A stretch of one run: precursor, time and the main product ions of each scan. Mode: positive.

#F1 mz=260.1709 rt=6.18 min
ions <- data.frame(mass = c(175.0641, 176.0696, 146.0625, 188.0737, 162.0540, 258.1488, 147.0717, 190.0826, 247.1268, 158.0595, 186.0878, 119.0738, 187.0542, 92.0630, 130.0693, 148.0619, 118.0674),
  RelativeIntensity = c(1.00, 0.29, 0.24, 0.21, 0.19, 0.18, 0.14, 0.13, 0.13, 0.12, 0.10, 0.10, 0.09, 0.09, 0.09, 0.09, 0.08))

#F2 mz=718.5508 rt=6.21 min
ions <- data.frame(mass = c(577.5147, 578.5195, 265.2518, 282.2815, 579.5242, 308.3046, 83.0832, 95.0844, 309.2971, 239.2402, 339.2827, 247.2466, 85.0996, 135.1192, 313.2702, 81.0680, 546.9901, 149.1338, 141.1712, 240.2373, 258.2405, 575.5154, 580.5418, 497.2804, 429.3051, 466.0337, 523.8506, 577.7679),
  RelativeIntensity = c(1.00, 0.31, 0.17, 0.16, 0.13, 0.12, 0.10, 0.10, 0.07, 0.06, 0.06, 0.06, 0.06, 0.06, 0.06, 0.04, 0.03, 0.03, 0.03, 0.03, 0.03, 0.03, 0.03, 0.03, 0.03, 0.03, 0.03, 0.03))

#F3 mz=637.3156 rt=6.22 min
ions <- data.frame(mass = c(581.2439, 337.0240, 393.0921, 525.1828, 582.2480, 147.1192, 338.0320, 469.1175, 189.1634, 526.1821, 141.0652, 395.0899, 295.1158, 81.0737, 105.0658, 175.0400, 231.0829, 227.0505, 243.0849, 394.0903, 148.1159, 226.9449, 576.4914, 158.9660, 451.1424, 169.0707, 434.1656, 355.0534),
  RelativeIntensity = c(1.00, 0.79, 0.49, 0.34, 0.24, 0.18, 0.13, 0.13, 0.13, 0.12, 0.12, 0.11, 0.10, 0.10, 0.10, 0.10, 0.10, 0.09, 0.09, 0.09, 0.09, 0.08, 0.07, 0.07, 0.07, 0.07, 0.07, 0.06))

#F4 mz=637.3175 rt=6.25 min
ions <- data.frame(mass = c(581.2432, 337.0238, 393.0879, 582.2491, 525.1764, 147.1200, 526.1842, 469.1128, 637.3102, 227.0529, 239.0512, 295.1137, 338.0322, 355.0407, 394.0983, 618.7425, 283.1111, 159.0840, 226.9447, 583.2557, 527.1964, 83.0504, 260.9721, 257.0535, 380.1759, 161.1350, 169.0706, 160.0849),
  RelativeIntensity = c(1.00, 0.68, 0.37, 0.30, 0.24, 0.21, 0.14, 0.11, 0.11, 0.10, 0.09, 0.09, 0.08, 0.05, 0.05, 0.05, 0.04, 0.04, 0.04, 0.04, 0.04, 0.04, 0.04, 0.03, 0.03, 0.03, 0.03, 0.03))

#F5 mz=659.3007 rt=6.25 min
ions <- data.frame(mass = c(274.9312, 391.1408, 360.1880, 581.2297, 657.6407),
  RelativeIntensity = c(1.00, 0.68, 0.62, 0.59, 0.56))

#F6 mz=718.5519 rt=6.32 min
ions <- data.frame(mass = c(577.5201, 578.5219, 579.5201, 282.2757, 239.2400, 339.2927, 313.2726, 314.2756, 85.1016, 265.2477, 308.2873, 283.2825, 83.0891, 240.2512, 149.1340, 69.0669, 251.0499, 109.1090, 191.1913, 95.0869, 266.2505, 113.1335, 137.1413, 181.1645, 350.3733, 247.2419, 305.1980, 81.0738),
  RelativeIntensity = c(1.00, 0.39, 0.11, 0.11, 0.10, 0.10, 0.09, 0.08, 0.07, 0.07, 0.06, 0.05, 0.05, 0.04, 0.04, 0.04, 0.04, 0.04, 0.04, 0.03, 0.03, 0.03, 0.03, 0.03, 0.03, 0.03, 0.03, 0.02))

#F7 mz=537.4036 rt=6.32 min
ions <- data.frame(mass = c(148.0385, 84.0797, 371.2319, 278.1753, 369.2083, 535.2891),
  RelativeIntensity = c(1.00, 0.91, 0.80, 0.63, 0.54, 0.43))

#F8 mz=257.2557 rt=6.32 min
ions <- data.frame(mass = c(175.0621, 174.0549, 186.0586, 188.0666, 162.0509, 147.0629, 183.0741, 87.0451, 225.1339, 133.0593),
  RelativeIntensity = c(1.00, 0.48, 0.48, 0.31, 0.30, 0.28, 0.28, 0.26, 0.24, 0.17))

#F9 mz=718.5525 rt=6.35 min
ions <- data.frame(mass = c(577.5181, 578.5182, 282.2731, 339.2895, 121.1009, 579.5375, 308.2925, 95.0880, 265.2592, 81.0713, 109.0999, 575.4982, 576.5107, 93.0687, 149.1340, 85.0997, 257.2892, 240.2513, 239.2366, 580.5316, 123.1207, 135.1186, 334.1487, 86.1022, 179.1841, 541.5484, 313.2907, 155.0211),
  RelativeIntensity = c(1.00, 0.32, 0.15, 0.13, 0.12, 0.11, 0.10, 0.09, 0.09, 0.07, 0.07, 0.06, 0.06, 0.05, 0.05, 0.04, 0.04, 0.04, 0.04, 0.04, 0.04, 0.04, 0.04, 0.04, 0.04, 0.04, 0.03, 0.03))

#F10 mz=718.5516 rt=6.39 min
ions <- data.frame(mass = c(577.5185, 578.5228, 265.2549, 579.5307, 575.5022, 283.2837, 339.2873, 308.2903, 95.0863, 282.2852, 165.1654, 258.1693, 313.2705, 207.1002, 205.1967, 247.2478, 83.0859, 97.1021, 280.2524, 565.4506, 107.0813, 266.2715, 123.1137, 125.1304, 198.0470, 237.2181, 240.2514, 580.5442),
  RelativeIntensity = c(1.00, 0.47, 0.14, 0.08, 0.08, 0.07, 0.07, 0.07, 0.05, 0.05, 0.05, 0.04, 0.04, 0.04, 0.04, 0.03, 0.03, 0.03, 0.03, 0.03, 0.03, 0.03, 0.02, 0.02, 0.02, 0.02, 0.02, 0.02))

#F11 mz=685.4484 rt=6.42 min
ions <- data.frame(mass = c(470.9456, 404.2975, 375.1598, 609.4163, 390.0077, 270.2173, 290.2092, 682.2056, 197.0881, 307.1497, 683.4548, 532.1114, 640.3166, 683.6215, 427.2477, 537.1960),
  RelativeIntensity = c(1.00, 0.94, 0.91, 0.89, 0.86, 0.80, 0.80, 0.74, 0.69, 0.66, 0.66, 0.63, 0.63, 0.63, 0.57, 0.54))

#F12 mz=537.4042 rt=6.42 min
ions <- data.frame(mass = c(496.3070, 523.3552, 461.4085, 497.3003, 275.2594, 369.2083, 382.0056, 139.1114, 239.2445, 205.1949, 258.1588, 265.2633, 171.1408, 449.2900),
  RelativeIntensity = c(1.00, 0.71, 0.69, 0.69, 0.65, 0.60, 0.54, 0.52, 0.50, 0.48, 0.46, 0.46, 0.42, 0.40))

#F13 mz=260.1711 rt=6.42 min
ions <- data.frame(mass = c(175.0650, 176.0676, 146.0598, 147.0680, 186.0518, 258.1503, 188.0723, 158.0594, 159.0659, 187.0540, 162.0596, 172.0844, 198.0826, 200.1062, 177.0614, 148.0772),
  RelativeIntensity = c(1.00, 0.26, 0.21, 0.20, 0.16, 0.12, 0.12, 0.07, 0.07, 0.06, 0.06, 0.05, 0.05, 0.05, 0.05, 0.05))

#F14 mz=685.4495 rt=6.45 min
ions <- data.frame(mass = c(406.3251, 556.9491, 551.3224, 674.2051, 373.2857, 481.2512, 367.1903, 148.1160, 308.1225, 538.2161),
  RelativeIntensity = c(1.00, 0.88, 0.82, 0.79, 0.71, 0.68, 0.65, 0.62, 0.62, 0.56))

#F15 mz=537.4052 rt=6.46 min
ions <- data.frame(mass = c(496.2883, 149.0250, 497.2999, 107.0879, 139.1190, 282.1762, 371.2074, 370.2011, 438.0529, 289.0161, 333.1473, 338.2742, 266.2921, 535.4922),
  RelativeIntensity = c(1.00, 0.47, 0.40, 0.37, 0.37, 0.36, 0.33, 0.31, 0.30, 0.29, 0.27, 0.27, 0.26, 0.22))

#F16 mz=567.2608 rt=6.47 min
ions <- data.frame(mass = c(294.0601, 311.3039, 368.3580, 295.0660, 567.2610, 481.2792, 288.1784, 312.2909, 169.1621, 139.1115, 312.1072, 268.0737, 361.3147, 175.0655, 298.2231, 332.2405, 461.2718, 285.3113, 286.1895),
  RelativeIntensity = c(1.00, 0.22, 0.21, 0.15, 0.12, 0.12, 0.11, 0.11, 0.09, 0.08, 0.08, 0.07, 0.07, 0.07, 0.07, 0.07, 0.07, 0.06, 0.06))

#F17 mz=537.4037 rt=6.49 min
ions <- data.frame(mass = c(497.2880, 535.4401, 186.1487, 496.3028, 272.1595, 460.3144, 332.0898, 498.2912, 270.1757, 534.3492, 253.0639),
  RelativeIntensity = c(1.00, 0.75, 0.73, 0.69, 0.65, 0.61, 0.59, 0.47, 0.45, 0.41, 0.37))

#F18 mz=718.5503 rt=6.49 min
ions <- data.frame(mass = c(577.5179, 578.5244, 265.2518, 313.2757, 239.2384, 308.3051, 282.2760, 575.5051, 579.5270, 149.1387, 339.2972, 137.1191, 180.0426, 121.1021, 109.1025, 283.2955, 95.0878, 163.1452, 577.2771, 503.0547, 237.2182, 462.2807, 93.0793, 340.2822, 155.0053, 202.0406, 280.2631, 309.3145),
  RelativeIntensity = c(1.00, 0.28, 0.16, 0.09, 0.09, 0.09, 0.09, 0.07, 0.06, 0.05, 0.05, 0.03, 0.03, 0.03, 0.03, 0.03, 0.03, 0.03, 0.03, 0.02, 0.02, 0.02, 0.02, 0.02, 0.02, 0.02, 0.02, 0.02))

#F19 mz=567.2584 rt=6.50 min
ions <- data.frame(mass = c(294.0682, 368.3578, 265.2532, 266.1468, 295.0711, 286.1877, 311.2998, 497.3668, 567.2621, 247.2471, 153.1303, 174.0719, 95.0882, 170.0587, 397.2797, 83.0892, 285.3008, 97.0645, 289.2007, 124.1271, 246.1459, 266.0536, 109.1025, 209.1906, 284.2789, 288.1826, 328.3202, 263.1397),
  RelativeIntensity = c(1.00, 0.21, 0.17, 0.16, 0.15, 0.13, 0.13, 0.13, 0.12, 0.12, 0.11, 0.11, 0.10, 0.09, 0.09, 0.08, 0.08, 0.08, 0.08, 0.07, 0.07, 0.07, 0.06, 0.06, 0.06, 0.06, 0.06, 0.05))

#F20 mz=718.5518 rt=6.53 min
ions <- data.frame(mass = c(577.5175, 578.5242, 265.2527, 95.0849, 282.2834, 579.5226, 121.1063, 313.2758, 97.1021, 239.2326, 308.2951, 339.2887, 575.4860, 623.6047, 109.1061, 335.2213, 176.1466, 151.1523, 155.0131, 150.1320, 324.8120, 123.1207, 333.2055, 576.5074, 165.1653, 71.0890, 283.2801, 96.0872),
  RelativeIntensity = c(1.00, 0.30, 0.21, 0.10, 0.10, 0.09, 0.08, 0.07, 0.07, 0.07, 0.06, 0.05, 0.05, 0.05, 0.05, 0.05, 0.04, 0.04, 0.04, 0.04, 0.04, 0.04, 0.04, 0.04, 0.03, 0.03, 0.03, 0.03))

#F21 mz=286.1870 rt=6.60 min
ions <- data.frame(mass = c(186.0533, 175.0637, 188.0750, 201.0800, 147.0629, 284.2962, 158.0593, 172.0760, 189.0731, 202.0850, 133.0519, 146.0624, 145.0524, 176.0662, 180.0851, 240.1820, 162.0542, 174.0801, 187.0638, 148.0539, 161.0544, 284.1850, 159.0706),
  RelativeIntensity = c(1.00, 0.68, 0.19, 0.18, 0.16, 0.12, 0.12, 0.10, 0.09, 0.09, 0.09, 0.09, 0.08, 0.08, 0.08, 0.08, 0.07, 0.07, 0.07, 0.06, 0.06, 0.05, 0.05))

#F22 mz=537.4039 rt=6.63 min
ions <- data.frame(mass = c(258.1426, 330.1176, 369.2081, 301.3572, 286.1908, 535.2981),
  RelativeIntensity = c(1.00, 0.96, 0.85, 0.81, 0.77, 0.54))

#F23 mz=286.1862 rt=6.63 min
ions <- data.frame(mass = c(186.0550, 175.0621, 188.0715, 200.0736, 159.0706, 189.0787, 187.0626, 174.0464, 225.1051, 158.0593, 176.0587, 160.0771, 203.0927, 212.1061, 202.0856, 147.0706, 240.1424, 230.1151),
  RelativeIntensity = c(1.00, 0.54, 0.42, 0.21, 0.20, 0.17, 0.17, 0.14, 0.14, 0.14, 0.12, 0.11, 0.11, 0.11, 0.10, 0.09, 0.09, 0.08))

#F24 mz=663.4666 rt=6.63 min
ions <- data.frame(mass = c(495.2676, 439.2048, 551.3211, 383.1413, 607.3927, 552.3366, 496.2696, 440.2057, 497.2723, 663.4676, 608.4027, 459.1656, 384.1476, 307.1151, 328.0777, 293.3011, 513.2842, 661.2549, 237.2178, 327.0888, 609.4045, 523.4862, 252.0607, 103.0956, 135.1259, 406.8774, 262.0547, 286.1623),
  RelativeIntensity = c(1.00, 0.84, 0.69, 0.51, 0.38, 0.31, 0.28, 0.14, 0.11, 0.10, 0.08, 0.08, 0.07, 0.07, 0.07, 0.06, 0.06, 0.05, 0.05, 0.05, 0.05, 0.05, 0.05, 0.05, 0.05, 0.05, 0.04, 0.04))

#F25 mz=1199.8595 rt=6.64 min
ions <- data.frame(mass = c(537.3964, 538.4014, 685.4327, 686.4389, 539.3910, 540.3865),
  RelativeIntensity = c(1.00, 0.36, 0.17, 0.09, 0.08, 0.02))

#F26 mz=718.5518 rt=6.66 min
ions <- data.frame(mass = c(577.5209, 578.5206, 575.5056, 579.5145, 265.2552, 339.2894, 580.5313, 239.2381, 313.2752, 95.0839, 260.1699, 97.1042, 282.2802, 149.1261, 604.3679, 308.2950, 85.1023, 139.1113, 338.3560, 310.2517, 193.1970, 240.2313, 221.2297, 311.2629, 607.3959, 396.1237, 109.1048, 314.2770),
  RelativeIntensity = c(1.00, 0.39, 0.15, 0.13, 0.11, 0.10, 0.08, 0.08, 0.07, 0.06, 0.06, 0.06, 0.06, 0.06, 0.05, 0.05, 0.05, 0.04, 0.04, 0.04, 0.04, 0.04, 0.04, 0.04, 0.04, 0.04, 0.03, 0.03))

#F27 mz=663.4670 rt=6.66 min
ions <- data.frame(mass = c(495.2668, 439.2011, 551.3263, 383.1414, 496.2637, 552.3256, 607.3907, 440.2158, 327.0742, 553.3374, 384.1455, 608.3848, 252.0505, 147.1169, 650.1602, 385.1512, 307.0155, 328.0824, 133.1034, 441.2333, 587.3469, 325.1335, 307.1228, 526.3192, 260.1699, 497.2832, 552.1155, 431.1032),
  RelativeIntensity = c(1.00, 0.53, 0.52, 0.31, 0.27, 0.22, 0.19, 0.12, 0.12, 0.09, 0.09, 0.08, 0.05, 0.04, 0.04, 0.04, 0.04, 0.04, 0.03, 0.03, 0.03, 0.03, 0.03, 0.03, 0.03, 0.03, 0.03, 0.03))

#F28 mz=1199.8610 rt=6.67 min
ions <- data.frame(mass = c(537.3958, 538.3989, 685.4331, 539.3928, 686.4389),
  RelativeIntensity = c(1.00, 0.29, 0.18, 0.08, 0.07))

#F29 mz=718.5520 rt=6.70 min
ions <- data.frame(mass = c(577.5192, 578.5203, 575.5005, 265.2542, 282.2787, 313.2776, 340.2917, 247.2411, 283.2852, 221.2201, 85.1055, 239.2370, 140.1582, 461.1754, 121.1018, 110.1032, 314.2781, 123.1122, 576.5098, 612.8274, 518.9894, 165.1651, 675.2858, 69.0721, 111.1221, 96.0934, 109.1048, 136.1205),
  RelativeIntensity = c(1.00, 0.38, 0.12, 0.12, 0.07, 0.07, 0.07, 0.06, 0.05, 0.05, 0.05, 0.04, 0.04, 0.04, 0.04, 0.04, 0.04, 0.04, 0.04, 0.03, 0.03, 0.03, 0.03, 0.03, 0.03, 0.03, 0.03, 0.03))

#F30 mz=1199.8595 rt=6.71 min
ions <- data.frame(mass = c(537.3951, 538.4003, 685.4368, 539.3985, 686.4380),
  RelativeIntensity = c(1.00, 0.30, 0.13, 0.07, 0.07))

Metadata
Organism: Pseudomonas aeruginosa
MS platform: microTOF LC
Genotype: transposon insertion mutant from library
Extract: ethyl acetate/methanol
Strain: PA14
Study: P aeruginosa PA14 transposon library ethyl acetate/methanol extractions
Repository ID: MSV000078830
